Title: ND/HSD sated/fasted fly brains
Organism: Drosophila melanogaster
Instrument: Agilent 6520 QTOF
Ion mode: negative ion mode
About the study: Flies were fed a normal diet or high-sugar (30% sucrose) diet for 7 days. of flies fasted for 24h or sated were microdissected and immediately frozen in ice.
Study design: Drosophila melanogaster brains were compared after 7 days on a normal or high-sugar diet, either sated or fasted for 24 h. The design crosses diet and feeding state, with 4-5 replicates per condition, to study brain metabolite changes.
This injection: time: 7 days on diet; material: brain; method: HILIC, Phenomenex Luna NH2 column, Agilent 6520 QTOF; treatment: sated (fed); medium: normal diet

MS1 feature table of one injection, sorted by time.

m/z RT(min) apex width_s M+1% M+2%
137.939 20.54 7.1e2 11 - -
408.875 20.54 7.0e2 16 - -
390.867 20.57 1.9e3 56 - -
314.891 20.57 1.1e3 32 - -
286.912 20.57 9.7e2 8 - -
374.857 20.57 9.3e2 28 - -
176.981 20.59 1.1e3 17 - -
354.853 20.59 1.0e3 26 - -
456.830 20.59 9.9e2 13 - -
334.872 20.59 7.9e2 6 - -
370.023 20.60 1.8e3 10 - -
235.917 20.60 7.8e2 16 - -
214.927 20.60 6.9e2 9 - -
401.996 20.62 6.9e2 10 - -
440.029 20.64 1.1e3 10 - -
518.005 20.64 9.1e2 9 - -
739.037 20.64 9.0e2 8 - -
338.049 20.64 8.0e2 12 - -
384.031 20.65 1.0e3 10 - -
286.915 20.65 1.0e3 5 - -
171.140 20.67 8.0e2 21 - -
214.919 20.69 1.1e3 14 - -
176.984 20.69 1.0e3 5 - -
173.080 20.69 7.6e2 10 - -
208.933 20.70 1.5e3 12 - -
150.938 20.70 9.8e2 41 - -
176.045 20.70 8.1e2 75 - -
500.840 20.72 7.0e2 24 - -
254.956 20.74 8.8e2 18 - -
416.866 20.74 7.7e2 20 - -
257.926 20.75 1.4e3 9 - -
414.869 20.75 1.1e3 17 - -
134.973 20.80 8.5e2 54 - -
253.020 20.80 7.3e2 26 - -
519.848 20.87 7.1e2 27 - -
176.932 20.90 1.1e3 15 - -
416.963 20.92 7.7e2 9 - -
291.079 20.94 7.1e2 12 - -
137.025 20.95 7.4e2 18 - -
181.015 20.95 7.1e2 9 - -
1041.040 20.99 2.0e3 8 - -
165.136 20.99 1.3e3 44 - -
1030.010 20.99 1.2e3 20 - -
967.997 20.99 8.1e2 26 - -
235.914 21.00 7.0e2 14 - -
401.990 21.02 9.6e2 11 - -
416.868 21.02 7.5e2 10 - -
502.994 21.04 2.2e3 11 35 20
425.017 21.04 1.7e3 8 22 -
369.019 21.04 1.6e3 11 - -
580.971 21.04 1.4e3 9 - -
691.978 21.04 1.3e3 11 - -
171.137 21.04 7.7e2 27 - -
533.811 21.04 7.2e2 29 - -
384.991 21.04 7.0e2 6 - -
254.957 21.05 8.5e2 12 - -
407.005 21.05 7.9e2 8 - -
500.832 21.05 7.2e2 10 - -
370.019 21.07 7.9e2 10 - -
562.958 21.07 7.3e2 10 - -
198.953 21.10 7.8e2 13 - -
358.880 21.14 9.6e2 18 - -
318.887 21.14 9.5e2 44 - -
208.936 21.15 2.0e3 33 - -
353.857 21.15 7.5e2 7 - -
517.849 21.17 7.7e2 20 - -
176.932 21.19 1.6e3 40 - -
552.817 21.19 1.1e3 34 - -
430.830 21.19 8.6e2 20 - -
441.873 21.19 7.3e2 43 - -
408.876 21.20 7.3e2 6 - -
208.934 21.22 2.2e3 28 - -
293.892 21.22 1.6e3 33 - -
288.910 21.22 1.5e3 52 - -
260.921 21.22 9.6e2 10 - -
254.958 21.22 7.9e2 7 - -
212.912 21.25 8.4e2 22 - -
416.871 21.25 8.2e2 19 - -
983.989 21.25 7.0e2 4 - -
192.904 21.27 1.6e3 91 - -
372.859 21.29 1.3e3 10 - -
314.892 21.32 9.9e2 5 - -
364.890 21.32 9.7e2 27 - -
137.936 21.32 8.8e2 44 - -
313.894 21.32 7.7e2 15 - -
275.017 21.35 2.4e3 11 - -
98.953 21.35 1.0e3 58 - -
371.868 21.35 7.7e2 45 - -
312.971 21.35 7.5e2 6 - -
291.082 21.35 7.3e2 11 - -
579.819 21.35 7.3e2 7 - -
259.922 21.39 1.1e3 75 - -
254.908 21.42 1.3e3 44 - -
272.883 21.42 1.2e3 12 - -
536.806 21.44 1.1e3 60 - -
579.814 21.44 9.0e2 21 - -
150.943 21.44 7.4e2 20 - -
430.835 21.45 1.1e3 56 - -
1002.913 21.45 1.0e3 8 - -
329.031 21.45 8.2e2 63 - -
458.830 21.45 7.2e2 38 - -
691.972 21.47 1.0e3 12 - -
374.856 21.49 9.4e2 56 - -
260.917 21.49 7.9e2 19 - -
441.875 21.50 8.4e2 14 - -
212.910 21.52 9.1e2 5 - -
742.067 21.54 1.1e3 10 28 -
171.139 21.54 7.2e2 20 - -
416.866 21.54 7.0e2 22 - -
552.817 21.55 1.0e3 15 - -
114.927 21.55 9.6e2 64 - -
415.875 21.55 7.6e2 13 - -
260.922 21.59 9.7e2 7 - -
143.110 21.59 7.4e2 9 - -
270.932 21.60 8.4e2 10 - -
179.030 21.62 1.7e3 11 - -
293.996 21.62 1.1e3 11 - -
534.943 21.64 1.7e3 24 - -
302.012 21.65 1.2e3 12 - -
129.019 21.65 9.4e2 16 - -
330.898 21.65 9.2e2 6 - -
125.023 21.65 9.2e2 16 - -
417.096 21.67 2.1e3 14 - -
199.045 21.67 1.9e3 8 - -
455.970 21.67 1.5e3 18 - -
508.948 21.67 1.4e3 11 - -
111.010 21.69 1.7e3 13 - -
257.928 21.69 1.4e3 7 - -
90.019 21.69 1.2e3 12 - -
198.955 21.69 9.4e2 49 - -
89.044 21.69 8.8e2 13 - -
416.098 21.69 7.5e2 10 - -
371.974 21.70 1.8e3 13 - -
152.046 21.70 1.2e3 13 - -
431.112 21.70 9.9e2 11 - -
184.985 21.70 9.8e2 15 - -
612.924 21.70 7.9e2 21 - -
450.950 21.72 1.5e3 20 34 -
586.925 21.72 7.7e2 12 - -
303.014 21.72 7.7e2 13 - -
386.987 21.74 1.1e3 18 - -
577.819 21.79 7.8e2 65 - -
254.906 21.82 1.2e3 15 - -
318.888 21.84 1.0e3 42 - -
318.891 21.89 1.2e3 8 - -
184.988 21.89 9.2e2 7 - -
371.865 21.89 8.0e2 21 - -
413.825 21.89 7.9e2 17 - -
330.902 21.90 1.4e3 39 - -
254.954 21.94 8.1e2 7 - -
167.023 21.94 7.9e2 16 - -
257.925 21.95 2.0e3 63 - -
314.891 21.95 8.8e2 14 - -
553.811 21.95 7.0e2 10 - -
354.853 21.97 9.9e2 54 - -
173.076 22.00 1.1e3 52 - -
577.817 22.00 9.0e2 16 - -
272.879 22.02 1.0e3 21 - -
390.866 22.02 1.0e3 10 - -
306.079 22.02 8.3e2 11 - -
517.852 22.04 9.6e2 52 - -
253.022 22.04 7.5e2 9 - -
176.935 22.05 1.3e3 10 - -
442.862 22.05 7.6e2 7 - -
577.824 22.12 1.3e3 11 - -
554.815 22.12 7.1e2 20 - -
254.961 22.14 1.2e3 27 - -
441.872 22.14 9.1e2 20 - -
374.859 22.14 8.5e2 5 - -
114.926 22.15 1.4e3 80 - -
383.900 22.15 1.3e3 11 - -
254.955 22.15 1.2e3 6 - -
285.046 22.15 8.8e2 12 - -
233.041 22.15 8.8e2 6 - -
479.885 22.17 2.5e3 12 - -
78.960 22.17 2.2e3 10 - -
301.014 22.17 1.5e3 41 - -
196.903 22.17 1.4e3 7 - -
196.928 22.17 9.8e2 7 - -
115.076 22.17 7.4e2 53 - -
227.945 22.19 2.4e3 9 - -
98.952 22.19 1.5e3 92 - -
497.896 22.19 1.3e3 10 - -
176.981 22.19 1.3e3 17 - -
155.061 22.19 1.1e3 33 - -
416.868 22.19 1.1e3 14 - -
167.026 22.19 7.5e2 9 - -
419.920 22.19 6.9e2 10 - -
957.971 22.22 1.6e3 24 - -
121.130 22.22 1.2e3 55 - -
186.979 22.22 1.1e3 15 - -
255.234 22.22 1.1e3 35 - -
557.864 22.22 7.8e2 13 - -
430.831 22.24 1.5e3 15 - -
272.879 22.24 1.3e3 13 - -
457.828 22.24 1.3e3 12 - -
176.046 22.24 1.0e3 24 - -
287.911 22.24 1.0e3 20 - -
596.810 22.27 9.2e2 11 - -
174.054 22.27 7.4e2 21 - -
339.896 22.29 1.1e3 18 - -
332.886 22.29 9.2e2 12 - -
208.067 22.32 7.8e2 9 - -
550.770 22.34 7.8e2 54 - -
288.910 22.35 2.2e3 75 17 -
519.849 22.35 1.5e3 27 - -
306.077 22.35 1.0e3 67 - -
983.997 22.35 7.5e2 85 - -
314.893 22.37 1.3e3 17 - -
354.858 22.37 1.0e3 24 - -
233.045 22.37 9.6e2 11 - -
276.932 22.37 7.2e2 38 - -
390.868 22.39 1.1e3 13 - -
399.859 22.39 1.0e3 12 - -
235.920 22.39 8.5e2 25 - -
296.883 22.39 8.0e2 26 - -
122.969 22.40 6.9e2 34 - -
134.972 22.42 1.2e3 74 - -
399.864 22.42 8.1e2 43 - -
413.870 22.44 1.1e3 9 - -
441.875 22.44 9.7e2 15 - -
196.905 22.45 1.3e3 18 - -
432.830 22.45 9.5e2 45 - -
271.886 22.47 6.9e2 9 - -
1002.922 22.49 1.2e3 70 - -
657.790 22.49 9.9e2 25 - -
150.938 22.50 1.3e3 38 - -
691.974 22.50 1.1e3 57 - -
276.879 22.50 8.2e2 22 - -
138.938 22.52 1.9e3 78 - -
198.953 22.52 9.7e2 68 - -
143.106 22.52 7.5e2 17 - -
450.832 22.52 7.4e2 31 - -
176.979 22.54 1.0e3 14 - -
152.931 22.54 1.0e3 26 - -
143.108 22.54 7.2e2 50 - -
254.955 22.55 1.3e3 16 - -
313.896 22.55 9.6e2 39 - -
350.854 22.55 8.5e2 28 - -
956.974 22.57 1.1e3 33 - -
658.790 22.57 7.8e2 60 - -
174.055 22.57 7.8e2 16 - -
296.878 22.57 7.8e2 19 - -
214.914 22.59 2.2e3 75 17 -
272.880 22.59 1.6e3 28 - -
314.898 22.59 1.3e3 7 - -
477.839 22.59 1.2e3 47 - -
553.817 22.59 1.0e3 84 - -
366.883 22.59 7.4e2 14 - -
372.862 22.60 2.1e3 80 - -
176.045 22.60 1.2e3 51 - -
301.010 22.60 1.1e3 23 - -
502.835 22.60 1.0e3 37 - -
655.796 22.60 9.0e2 50 - -
452.827 22.60 7.6e2 24 - -
390.864 22.62 1.7e3 10 26 -
554.814 22.62 9.7e2 57 55 -
332.886 22.62 8.7e2 16 - -
551.817 22.62 8.3e2 53 - -
734.768 22.62 7.9e2 28 - -
283.264 22.62 7.5e2 32 - -
295.887 22.62 7.3e2 15 - -
176.931 22.64 1.9e3 36 - -
416.871 22.64 1.7e3 96 33 -
353.856 22.64 1.2e3 64 - -
346.051 22.64 7.1e2 6 - -
256.895 22.64 7.0e2 28 - -
430.834 22.65 2.3e3 160 31 -
157.123 22.65 1.5e3 83 - -
354.854 22.65 1.5e3 58 - -
371.865 22.65 1.2e3 37 - -
235.917 22.65 8.9e2 26 - -
503.998 22.67 2.1e3 12 - -
448.003 22.67 1.9e3 12 - -
330.902 22.67 1.9e3 71 - -
343.995 22.67 1.8e3 64 - -
463.976 22.67 1.3e3 12 - -
490.798 22.67 1.3e3 14 - -
596.816 22.67 1.2e3 14 - -
141.015 22.67 1.1e3 36 - -
501.838 22.67 1.1e3 95 - -
463.021 22.67 1.0e3 14 - -
581.973 22.67 9.2e2 8 - -
537.807 22.67 7.7e2 48 - -
439.038 22.67 7.4e2 9 - -
195.937 22.67 7.4e2 6 - -
390.867 22.69 1.6e3 36 27 -
291.082 22.69 1.6e3 15 - -
519.016 22.69 1.6e3 9 - -
441.871 22.69 1.3e3 32 - -
379.905 22.69 8.5e2 13 - -
354.955 22.69 8.4e2 12 - -
196.913 22.70 1.4e3 11 - -
595.784 22.70 1.0e3 22 - -
560.806 22.70 9.9e2 41 - -
253.018 22.70 8.3e2 24 - -
276.932 22.70 8.1e2 18 - -
478.996 22.70 7.5e2 5 - -
216.919 22.70 6.9e2 17 - -
374.858 22.72 1.1e3 20 - -
233.044 22.72 9.8e2 23 - -
700.795 22.72 7.1e2 37 - -
254.907 22.74 1.9e3 70 - -
613.786 22.75 7.0e2 45 - -
415.873 22.77 1.6e3 69 - -
533.810 22.79 1.7e3 43 - -
255.233 22.79 1.2e3 70 - -
254.958 22.80 1.3e3 7 - -
152.934 22.80 7.0e2 14 - -
260.919 22.82 1.8e3 76 - -
413.874 22.82 1.5e3 14 - -
186.979 22.82 1.3e3 11 - -
150.937 22.82 1.2e3 13 - -
1041.048 22.82 1.0e3 14 - -
350.856 22.82 7.9e2 8 - -
455.835 22.84 1.5e3 59 - -
314.893 22.84 1.4e3 32 - -
379.910 22.84 9.9e2 38 - -
285.047 22.84 9.7e2 16 - -
295.884 22.85 6.9e2 13 - -
478.834 22.87 7.6e2 36 - -
596.807 22.89 1.1e3 13 - -
212.913 22.90 1.3e3 39 - -
517.037 22.92 2.5e3 23 47 -
343.072 22.92 2.4e3 24 - -
259.921 22.92 1.9e3 68 - -
364.889 22.92 1.2e3 17 - -
490.803 22.92 1.2e3 8 - -
456.964 22.92 7.5e2 14 - -
334.874 22.92 7.0e2 15 - -
339.897 22.95 1.0e3 38 - -
59.015 22.95 8.2e2 38 - -
595.009 22.95 7.7e2 5 - -
285.048 22.97 8.6e2 6 - -
171.137 22.97 7.7e2 23 - -
373.862 22.97 7.6e2 23 - -
318.887 22.99 2.2e3 70 - -
311.903 22.99 1.7e3 138 - -
176.979 22.99 1.1e3 42 - -
276.882 22.99 8.4e2 15 - -
681.792 23.00 7.7e2 55 - -
374.853 23.02 1.5e3 61 - -
186.976 23.02 1.4e3 13 - -
967.996 23.02 1.0e3 10 - -
94.981 23.02 9.4e2 62 - -
195.938 23.02 7.4e2 50 - -
208.070 23.02 7.0e2 53 - -
212.912 23.04 1.4e3 42 - -
272.881 23.04 1.2e3 100 - -
1030.013 23.04 1.2e3 38 - -
120.038 23.04 7.3e2 27 - -
332.882 23.05 8.0e2 8 - -
217.003 23.05 6.9e2 22 - -
612.785 23.07 1.2e3 106 - -
350.853 23.07 7.5e2 18 - -
317.891 23.07 7.1e2 8 - -
376.943 23.09 7.4e2 14 - -
360.968 23.12 8.7e2 16 - -
332.888 23.12 8.3e2 26 - -
683.789 23.12 7.0e2 41 - -
477.839 23.14 1.2e3 39 - -
371.868 23.14 1.1e3 55 - -
176.045 23.14 1.0e3 98 - -
478.835 23.14 9.7e2 6 - -
150.939 23.15 9.4e2 13 - -
1002.916 23.15 9.3e2 11 - -
313.900 23.15 8.5e2 31 - -
595.789 23.17 8.7e2 6 - -
276.929 23.17 7.2e2 12 - -
761.766 23.19 7.3e2 43 - -
700.796 23.20 8.1e2 17 - -
596.813 23.24 1.0e3 33 - -
364.893 23.24 7.2e2 7 - -
340.894 23.25 7.0e2 16 - -
212.916 23.27 9.6e2 11 - -
291.080 23.27 7.2e2 15 - -
413.874 23.29 1.2e3 10 - -
214.917 23.30 1.8e3 16 - -
330.906 23.32 1.3e3 7 - -
622.822 23.32 9.4e2 73 - -
537.807 23.32 8.9e2 12 - -
655.789 23.32 8.7e2 32 - -
353.858 23.35 7.9e2 16 - -
442.867 23.37 1.1e3 10 - -
186.979 23.37 8.9e2 9 - -
166.023 23.39 2.3e3 71 - -
462.066 23.39 1.3e3 15 - -
276.884 23.39 7.5e2 13 - -
544.847 23.39 7.3e2 84 - -
230.532 23.40 1.4e3 12 - -
374.854 23.40 1.2e3 22 - -
196.912 23.40 1.2e3 7 - -
308.508 23.40 8.7e2 10 - -
439.875 23.42 1.9e3 81 - -
691.976 23.44 9.4e2 28 - -
197.039 23.45 1.5e3 25 - -
212.916 23.45 1.3e3 6 - -
314.893 23.49 1.2e3 11 - -
413.860 23.50 1.3e3 15 - -
408.875 23.50 7.0e2 11 - -
